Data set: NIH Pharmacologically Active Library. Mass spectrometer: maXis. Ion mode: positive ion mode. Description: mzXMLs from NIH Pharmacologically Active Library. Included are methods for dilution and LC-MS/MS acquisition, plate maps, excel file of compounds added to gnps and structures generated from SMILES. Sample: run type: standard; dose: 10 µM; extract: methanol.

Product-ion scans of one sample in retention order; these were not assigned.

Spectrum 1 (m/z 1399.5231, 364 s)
# VERY STRONG
481.1618
# STRONG
482.1649 483.1596
# MEDIUM
323.9800 484.1614 485.1569
# WEAK
325.9741

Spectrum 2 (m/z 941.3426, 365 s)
# VERY STRONG
481.1611 483.1588
# STRONG
482.1635
# MEDIUM
323.9793 325.9759 484.1602 485.1544
# WEAK
324.9835

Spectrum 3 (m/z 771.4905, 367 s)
# VERY STRONG
771.4854
# MEDIUM
184.0751 184.1750 259.1164 317.1088 391.1747 392.1949 419.2352 479.2345 481.8305 538.3805 546.1715 643.0694 768.0287

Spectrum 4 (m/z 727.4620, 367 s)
# VERY STRONG
727.4574
# MEDIUM
127.0426 243.1153 290.1342 293.2410 335.1172 336.1349 375.2018 400.0897 413.1084 414.2135 419.1829 641.3525 642.3493

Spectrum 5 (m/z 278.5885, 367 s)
# VERY STRONG
149.0238
# STRONG
150.0268
# MEDIUM
62.9729 96.0396 113.8711 121.0275 131.0694 156.1065 168.0749 197.1195 224.8640 235.1869 248.8777 262.1625

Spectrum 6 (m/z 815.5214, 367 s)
# VERY STRONG
537.3939
# STRONG
538.3990
# MEDIUM
129.9893 369.2117 379.1289 382.9362 465.7284 481.1579 537.7665 539.3821 540.3887 587.7981 785.4068 813.0099

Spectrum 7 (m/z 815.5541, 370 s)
# VERY STRONG
537.3911
# STRONG
538.3920
# MEDIUM
129.9825 224.9266 263.0461 301.0804 301.1332 301.1613 498.1794 533.6158 536.4990 537.3108 539.3839 813.5660

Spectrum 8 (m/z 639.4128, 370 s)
# VERY STRONG
639.4067
# MEDIUM
141.0529 155.0652 156.0753 166.1580 200.1037 215.0962 230.1081 257.1361 311.1929 354.1103 386.4651 553.2929 554.3071

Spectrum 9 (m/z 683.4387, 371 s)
# VERY STRONG
683.4323
# STRONG
240.0805 335.1431 557.3120
# MEDIUM
215.1054 263.1011 276.9209 284.0372 320.9981 376.8730 396.1107 422.1868 469.4857 630.8984

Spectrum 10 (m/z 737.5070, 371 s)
# VERY STRONG
197.9783 217.9285 235.9996 328.8188 374.8357 385.1768 389.1697 435.7277 456.3312 459.4018 491.0928 621.9618 658.4022 699.3863

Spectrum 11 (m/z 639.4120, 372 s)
# VERY STRONG
639.4049
# MEDIUM
91.9396 127.0276 183.0990 225.8411 233.0431 288.1511 297.0605 298.9811 391.1866 418.3841 553.2975 599.3707 635.3937

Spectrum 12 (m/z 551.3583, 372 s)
# VERY STRONG
551.3536
# MEDIUM
105.0726 115.9634 127.0337 155.0639 214.1199 249.9182 260.1042 272.1459 304.8602 313.1870 377.9557 394.6623 465.2463

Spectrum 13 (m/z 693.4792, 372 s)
# VERY STRONG
693.4712
# MEDIUM
125.0361 156.9582 266.8821 301.1423 337.0844 349.1579 359.1885 381.2013 413.2704 488.3182 538.3946 540.9607 616.3680

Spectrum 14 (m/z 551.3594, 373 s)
# VERY STRONG
551.3536
# MEDIUM
127.0363 142.0559 157.0804 199.0993 303.1445 425.2130 465.2434 466.2440 466.2741 549.3513
# WEAK
215.0895 364.0176 451.2290

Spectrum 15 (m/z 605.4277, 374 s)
# VERY STRONG
90.0675 132.9790 246.1317 301.1388 327.1535 331.9226 378.0601 392.0964 426.9193 430.8267 437.2201 440.8528 442.9112 538.3990

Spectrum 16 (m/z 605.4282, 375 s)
# VERY STRONG
605.4198
# MEDIUM
315.1923 316.1956 602.7151
# WEAK
137.0980 188.1069 239.1347 288.2287 316.1455 395.1724 417.5091 464.2048 541.0484 590.2084

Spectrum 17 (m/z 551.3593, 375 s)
# VERY STRONG
551.3527
# MEDIUM
117.9595 124.9493 139.0767 142.0617 185.0864 199.0916 287.2091 298.3585 301.1461 314.8587 316.1933 339.0127 426.2163

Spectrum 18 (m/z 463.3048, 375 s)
# VERY STRONG
463.2997
# MEDIUM
105.0685 111.0471 127.0404 156.0754 171.1100 174.9611 203.1419 215.0871 242.1883 290.1443 324.8069 336.1494 337.1669

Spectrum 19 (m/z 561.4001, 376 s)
# VERY STRONG
561.3955
# MEDIUM
153.0431 176.0368 218.0372 284.7520 306.2063 338.2069 355.1184 361.9357 424.8694 529.8661 534.9453 558.2142 559.3763

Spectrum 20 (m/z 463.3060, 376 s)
# VERY STRONG
104.9685 156.0617 171.0682 171.0995 188.0714 198.1435 315.1800 334.9389 337.1555 343.1441 358.1479 377.1880 385.2906 414.1444

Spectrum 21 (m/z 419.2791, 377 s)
# VERY STRONG
419.2759
# MEDIUM
155.0663 196.9797 203.1192 222.8984 230.2108 252.9065 253.0237 257.0476 261.1161 279.0678 293.1489 377.0158 385.2179

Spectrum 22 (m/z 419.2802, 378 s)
# VERY STRONG
419.2779
# MEDIUM
102.9473 105.1194 123.1139 157.0653 185.1026 187.1145 191.0362 229.0526 267.2136 303.9466 304.0959 321.1440 376.2740

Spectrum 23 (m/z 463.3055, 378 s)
# VERY STRONG
105.0745 111.0366 123.1161 127.0313 184.1317 265.1160 273.0658 306.0635 313.2043 337.0987 385.3071
# STRONG
225.0609 277.8223 326.8077

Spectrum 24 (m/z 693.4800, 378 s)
# VERY STRONG
693.4753
# MEDIUM
237.9173 242.0860 283.0048 289.2566 301.1011 310.1895 332.1654 392.2695 401.1531 441.3373 443.1873 494.2290 614.3359

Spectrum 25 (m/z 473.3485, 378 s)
# VERY STRONG
473.3436
# MEDIUM
90.0183 140.8969 141.9620 200.0629 242.9569 264.9313 314.8514 321.0727 380.6920 381.3525 384.8429 405.2351 471.3027

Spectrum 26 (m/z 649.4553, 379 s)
# VERY STRONG
649.4494
# MEDIUM
184.9835 219.0081 276.9275 301.1323 310.8209 370.2411 385.1555 388.2122 500.0470 544.9627 575.0278 587.7401 603.4188

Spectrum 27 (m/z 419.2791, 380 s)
# VERY STRONG
283.2695 289.0909
# STRONG
119.1036 121.0863 160.1081 160.9933 167.1421 193.0249 247.2195 248.0495 273.0692 277.2389 317.2045 317.8499

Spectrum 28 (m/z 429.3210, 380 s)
# VERY STRONG
429.3170
# MEDIUM
145.0496 146.9977 186.0950 202.1049 208.7887 281.1497 306.1540 321.1263 341.7003 369.0509 385.0851 387.2832 412.4086

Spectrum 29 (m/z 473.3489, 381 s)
# VERY STRONG
473.3488
# STRONG
168.0619 233.1158 264.1739 295.1971 297.0602 313.1938 353.2455 354.1701 369.1427 370.1108 377.9747 456.1821 470.4692

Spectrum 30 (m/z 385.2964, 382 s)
# VERY STRONG
385.2933
# STRONG
91.8746 116.1077 122.1067 128.1058 198.1294 283.0818 307.6672 311.3016 323.2196 341.1339
# MEDIUM
240.1543 323.1909 382.3908

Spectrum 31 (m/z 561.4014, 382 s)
# VERY STRONG
561.3970
# MEDIUM
137.0956 170.9693 174.0907 174.9346 219.1641 238.2827 301.1459 364.8076 374.8931 418.2086 426.3269 507.4889 515.3339

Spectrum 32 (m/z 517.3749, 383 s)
# VERY STRONG
517.3679
# MEDIUM
89.0090 115.0217 129.0968 129.9848 132.9652 143.0161 188.1479 279.9030 313.3524 397.4546
# WEAK
104.9991 311.2948 376.8768

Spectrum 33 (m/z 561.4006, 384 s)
# VERY STRONG
561.3972
# STRONG
518.2934
# MEDIUM
58.8996 142.0593 200.1039 263.9508 303.8427 319.1180 358.7358 382.4145 382.7804 387.1619 460.1059 514.4311

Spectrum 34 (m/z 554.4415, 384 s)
# VERY STRONG
283.2619 340.3212
# MEDIUM
102.0913 123.1188 124.1208 129.0380 159.1576 230.9815 293.8787 295.1219 341.3191 366.3259 551.3590 554.4410

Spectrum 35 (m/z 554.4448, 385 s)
# VERY STRONG
283.2622 340.3172
# STRONG
284.2645 341.3220
# MEDIUM
54.9567 102.0908 123.1157 124.1164 128.1104 167.9406 343.1943 521.3517 528.6665 546.3480

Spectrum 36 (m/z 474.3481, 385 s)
# VERY STRONG
474.3474
# STRONG
161.0539 195.0292 294.3633 298.8811
# MEDIUM
103.0907 166.1477 197.1054 315.0792 369.2345 370.3559 378.8226 459.8837 472.4095

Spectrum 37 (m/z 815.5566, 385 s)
# VERY STRONG
537.3958
# STRONG
235.9750 405.0893 465.2129 465.6895 491.3572 530.0449 538.4001
# MEDIUM
309.2193 350.1551 393.4846 483.6801 537.3279 636.7857

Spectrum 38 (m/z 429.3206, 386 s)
# VERY STRONG
429.3158
# MEDIUM
220.2674 244.0967 260.0043 265.1710 283.7116 292.0627 318.1726 324.2186 356.7177 369.3490 372.8073 391.0876
# WEAK
202.1161

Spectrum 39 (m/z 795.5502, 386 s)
# VERY STRONG
322.8975 342.8600 406.9659 415.8592 422.8572 446.3141 455.2939 537.3835 537.4182 571.2726 617.9866 657.4008 737.9529 793.5038

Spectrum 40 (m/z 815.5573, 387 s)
# VERY STRONG
537.3868 539.3998
# STRONG
102.9715 339.8080 496.8117 520.2295 527.8564 537.3943 537.5997 538.3906 624.7437 703.9880 765.8837 811.5399

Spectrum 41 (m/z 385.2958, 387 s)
# VERY STRONG
385.2921
# STRONG
112.9659 198.9763 235.2111 283.1186 311.2861 314.1207 378.7527
# MEDIUM
142.0758 172.2050 202.1076 232.8423 280.1925 295.2037

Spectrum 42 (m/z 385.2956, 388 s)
# VERY STRONG
385.2933
# MEDIUM
102.0888 165.1257 176.0738 233.0643 250.9858 271.1247 286.1240 309.2019 311.3002 339.2142 359.2109 380.3893 383.3062

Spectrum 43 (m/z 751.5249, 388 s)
# VERY STRONG
751.5159
# MEDIUM
102.0949 131.0876 139.0743 145.0520 200.1461 309.1249 311.2807 317.1335 321.0907 327.8846 369.2116 744.1843 749.7762

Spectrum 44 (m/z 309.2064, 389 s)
# VERY STRONG
111.1101 125.0584 266.1607
# STRONG
106.0705 127.0045 161.1348 180.0149 202.0032 215.0148 224.1036 231.8566 261.1516 283.1457 284.2049

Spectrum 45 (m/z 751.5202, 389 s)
# VERY STRONG
751.5112
# MEDIUM
156.1861 259.1612 339.1374 348.8380 353.1373 353.1634 386.3635 427.1701 476.2503 538.7916 709.3431 720.4705 732.5569

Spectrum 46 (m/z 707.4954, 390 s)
# VERY STRONG
707.4849
# MEDIUM
437.2328
# WEAK
133.0869 269.8523 294.1688 305.9453 309.2019 435.2624 441.3877 446.0455 467.4094 537.3604 568.9493 648.3140

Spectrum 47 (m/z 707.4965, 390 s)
# VERY STRONG
707.4899
# MEDIUM
202.9660 226.9609 379.9624 503.3100
# WEAK
132.9835 181.0444 229.1068 301.0320 311.2771 367.1836 581.7960 688.2979 704.7755

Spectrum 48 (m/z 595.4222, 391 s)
# VERY STRONG
309.2021
# STRONG
289.1788 297.2318 578.3159
# MEDIUM
199.1674 211.1392 234.9915 301.1391 310.2058 316.8606 391.0446 539.4753 591.1417 595.4223

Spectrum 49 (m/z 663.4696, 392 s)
# VERY STRONG
663.4647
# MEDIUM
607.3828
# WEAK
309.2028 377.1741 401.1650 427.5154 431.5206 495.2583 551.3352 552.7118 556.5601 578.2201 619.4319 646.0300

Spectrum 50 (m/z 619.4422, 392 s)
# VERY STRONG
619.4343
# MEDIUM
120.0503 144.9585 240.9568 241.1733 280.9160 334.0215 386.8719 409.1492 484.2185 502.1229 530.0585 577.3184
# WEAK
416.8015

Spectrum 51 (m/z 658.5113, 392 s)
# VERY STRONG
133.0891 504.3150 656.5543
# STRONG
177.1079 371.1628 376.7877 400.2567 403.2846 483.0454 511.3297 528.1082 607.3787 607.4244 621.5990

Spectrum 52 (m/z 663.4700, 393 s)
# VERY STRONG
663.4637
# MEDIUM
133.1029 289.0977 291.1589 321.2048 334.8661 378.8499 416.7977 496.2436 551.3346 552.3159 607.4056 615.4713 621.1082

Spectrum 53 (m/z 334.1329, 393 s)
# VERY STRONG
225.0938 238.0951 266.1272 267.1336
# STRONG
93.0689 126.0093 130.0006 147.0859 149.1022 161.0918 178.0708 212.0773 240.2748 251.1057

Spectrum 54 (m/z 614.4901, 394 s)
# VERY STRONG
52.9611 69.8777 133.0876 135.0087 159.0647 163.0352 219.1142 240.9633 290.9348 335.1604 366.9817 403.1569 541.2938 602.4219

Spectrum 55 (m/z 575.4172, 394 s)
# VERY STRONG
575.4103
# MEDIUM
393.2031
# WEAK
161.9798 184.8916 275.1585 374.2272 385.3471 459.2100 464.2137 469.0806 518.8330 536.8578 551.3516 570.2274

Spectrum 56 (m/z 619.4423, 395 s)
# VERY STRONG
619.4340
# MEDIUM
139.9583 176.1452 184.8970 185.0946 186.9460 225.2253 238.9194 267.2139 381.0770 409.1552 437.2398 533.4048 552.1230

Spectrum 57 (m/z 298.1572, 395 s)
# VERY STRONG
136.0479 199.0609 242.0932
# STRONG
105.9066 119.0907 126.9462 156.1563 177.9859 185.0757 186.0979 212.1441 218.8492 243.0837 251.0806

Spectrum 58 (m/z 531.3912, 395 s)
# VERY STRONG
531.3837
# MEDIUM
143.0146 192.0997 218.1255 242.7804 271.2077 283.2563 316.8573 351.2101 376.1895 378.2576 457.2800 506.8710 516.3517

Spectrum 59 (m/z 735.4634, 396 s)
# VERY STRONG
159.0803 379.2256
# STRONG
243.0893 256.1825 380.2195 395.1813 397.2384 398.2377 515.2557
# MEDIUM
141.0198 141.1143 199.1169 270.9454 413.2055

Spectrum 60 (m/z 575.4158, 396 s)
# VERY STRONG
575.4089
# STRONG
159.0848
# MEDIUM
110.1116 133.0647 133.1006 141.0213 151.1017 160.0804 177.0470 218.0842 320.1744 327.2002 362.2501 395.2039

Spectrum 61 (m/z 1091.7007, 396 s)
# VERY STRONG
379.2238
# STRONG
380.2275
# MEDIUM
397.2322 398.2376
# WEAK
537.3958 577.3284

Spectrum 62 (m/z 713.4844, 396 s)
# VERY STRONG
159.0805 255.1739
# STRONG
133.0653
# MEDIUM
134.0684 135.1160 147.0773 160.0830 173.0935 256.1786
# WEAK
109.1005 110.1022 131.0849 144.0575 361.1817

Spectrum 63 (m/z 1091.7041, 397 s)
# VERY STRONG
379.2252 380.2224
# STRONG
381.2267 397.2315
# MEDIUM
124.1318 231.8260 310.2419 316.3150 362.2611 378.2183 398.2440 537.3736 577.3060 867.0882

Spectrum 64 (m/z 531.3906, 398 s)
# VERY STRONG
531.3834
# MEDIUM
143.0120 146.1711 152.9962 169.0100 179.8945 199.1476 235.0829 255.1745 306.2304 310.8977 395.3381 422.2680 528.4373

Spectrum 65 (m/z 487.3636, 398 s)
# VERY STRONG
487.3583
# MEDIUM
305.1540
# WEAK
97.0957 146.1061 169.0152 189.0934 198.0593 209.0849 235.0890 306.1642 308.1979 381.3484 395.0888 446.4066

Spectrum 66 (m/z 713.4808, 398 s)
# VERY STRONG
159.0793
# STRONG
133.0614 255.1813 361.1722
# MEDIUM
160.0812 255.7694 317.9844 340.1640 350.1883 353.1742 537.3551 538.4445 630.9225 678.4483

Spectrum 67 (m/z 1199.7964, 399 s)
# VERY STRONG
537.3964
# STRONG
538.3772
# MEDIUM
151.1406 219.1875 538.4080 540.3996 561.7647 564.2109 575.2751 587.8743 761.7798 767.3160 926.3216 937.3609

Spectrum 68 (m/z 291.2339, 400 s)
# VERY STRONG
146.0724 179.1067
# STRONG
85.0690 105.0786 107.0690 163.0732 164.1398 180.1082 193.0524 202.1020 209.0965 219.0993 223.1182 233.1553

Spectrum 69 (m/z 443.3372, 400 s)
# VERY STRONG
443.3337
# MEDIUM
129.1238 218.0547 234.9914 257.0602 291.2469 296.2648 321.1154 323.2589 324.1935 331.0526 335.2156 378.2377 385.2997

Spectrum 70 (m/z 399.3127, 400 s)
# VERY STRONG
399.3082
# STRONG
185.8344
# MEDIUM
105.0684 145.0999 149.9588 161.0487 191.0912 210.1252 231.1266 249.8738 299.1184 300.2019 307.1786 308.9987

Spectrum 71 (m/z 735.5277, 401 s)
# VERY STRONG
735.5223
# MEDIUM
134.0920 158.9667 175.9918 213.1015 219.1729 237.0952 251.1812 262.0366 372.7151 398.8522 470.8705 512.6671 539.3965

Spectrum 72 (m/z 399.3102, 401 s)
# VERY STRONG
399.3054
# MEDIUM
83.0526 132.9882 162.9183 169.1008 208.1882 215.8328 222.0524 223.1095 328.1947 330.0687 341.2555 346.2260 387.8006

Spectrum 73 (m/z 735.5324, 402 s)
# VERY STRONG
735.5238
# MEDIUM
193.0830 219.0553 247.2039 263.1624 309.0970 371.2376 418.1194 476.0896 505.0442 525.8881 537.4066 583.9009 733.5107

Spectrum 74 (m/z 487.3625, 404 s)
# VERY STRONG
487.3575
# MEDIUM
173.1336 175.1349 176.9305 212.1091 219.0670 399.7870 405.1935 420.6626 422.7880 427.2605 459.3589 469.4424 479.3390

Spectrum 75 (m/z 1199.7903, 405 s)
# VERY STRONG
537.3846 1199.7781
# STRONG
165.8195 224.0856 283.1154 377.3366 413.7314 538.4018 539.4199 619.7447 682.1190 685.4315 777.1730 783.2828

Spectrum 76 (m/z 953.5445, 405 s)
# VERY STRONG
537.4155 563.2359 564.2251 619.3057 675.3438
# STRONG
71.9610 107.0464 163.1150 175.9523 184.8779 565.2664 566.8480 620.2923 731.4176

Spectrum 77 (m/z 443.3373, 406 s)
# VERY STRONG
443.3313
# MEDIUM
121.0688 158.9594 172.1191 191.0667 214.1519 239.1225 269.7184 303.1182 353.6762 354.3278 395.0064 403.2370 439.4081

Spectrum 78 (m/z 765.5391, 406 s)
# VERY STRONG
765.5306
# MEDIUM
220.1673 253.1695 255.7921 311.3019 317.1585 374.3889 507.3146 532.3342 539.3849 569.9755 571.0499 757.4861 763.8702

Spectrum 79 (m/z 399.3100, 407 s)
# VERY STRONG
399.3083
# MEDIUM
97.1017 123.1206 134.0967 163.1495 183.1124 184.8942 195.1154 280.2128 282.1384 299.2116 342.2415 359.2411 397.2959

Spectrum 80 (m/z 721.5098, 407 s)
# VERY STRONG
721.5040
# MEDIUM
226.0504 226.9520 283.1657 292.8458 319.1286 320.2460 353.0811 391.2100 417.7572 570.6359 588.9277 685.4299 718.6392

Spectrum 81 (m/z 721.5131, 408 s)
# VERY STRONG
721.5077
# MEDIUM
152.0425 153.0972 224.1987 369.3989 383.2023 421.1729 424.2296 443.3381 537.4707 601.9575 617.6404 685.4335 719.1510

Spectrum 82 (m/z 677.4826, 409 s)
# VERY STRONG
677.4769
# MEDIUM
225.1534 263.2010 285.0408 300.1451 329.1181 347.9722 441.1909 464.7535 537.3934 543.9407 633.6403 639.0123 658.7336

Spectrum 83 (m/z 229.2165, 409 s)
# VERY STRONG
171.1038
# STRONG
118.0611 118.9385 120.9592 130.0755 132.9444 140.0523 143.0763 156.0815 182.0741 198.0986 200.1235 215.9350 227.1588

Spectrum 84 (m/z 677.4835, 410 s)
# VERY STRONG
677.4797
# MEDIUM
659.6332
# WEAK
123.1139 276.1331 277.9252 301.8649 302.0344 302.1797 309.2193 355.2947 496.4218 525.9472 538.3988 640.2509

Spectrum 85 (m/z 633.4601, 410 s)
# VERY STRONG
633.4547
# MEDIUM
145.9355 175.0111 271.1485 344.8274 368.0881 374.3039 381.3332 405.1494 412.8291 437.2327 470.2060 538.3711 576.4891

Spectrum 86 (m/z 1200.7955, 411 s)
# VERY STRONG
537.4023
# STRONG
685.4412
# MEDIUM
118.9711 219.1794 224.8848 227.1829 255.0634 273.1810 538.4011 539.3796 539.4245 685.1633 922.6193 1197.7148

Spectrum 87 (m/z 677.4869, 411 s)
# VERY STRONG
677.4826
# STRONG
247.8080 378.2029 582.3143
# MEDIUM
61.0046 129.9937 345.0268 392.9792 394.3614 405.1692 409.3665 439.1865 503.2964 537.0186

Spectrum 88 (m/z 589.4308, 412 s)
# VERY STRONG
589.4257
# MEDIUM
133.0959 134.9877 145.9618 156.0840 182.8968 343.2213 373.8687 393.2436 398.4032 429.0517 567.8812
# WEAK
199.1701 237.1565

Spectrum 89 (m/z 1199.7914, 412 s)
# VERY STRONG
537.3948
# STRONG
538.3971 539.3901 685.4398
# MEDIUM
174.1064 486.1824 537.4522 686.4218 734.6478 754.4973 921.9902 922.5523 1065.9087 1197.7397

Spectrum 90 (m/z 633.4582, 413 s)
# VERY STRONG
158.9680 220.9562 233.1734 234.9578 289.1888 293.2986 321.2330 334.7784 378.2454 404.2001 437.2306 487.4382 520.9196 545.4361

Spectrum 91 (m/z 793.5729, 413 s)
# VERY STRONG
230.9661 273.1774 413.2454 462.7474 534.9633 537.3846 538.3953 540.3998 707.4617
# STRONG
184.0776 481.4193 636.2780 661.2899 691.4810
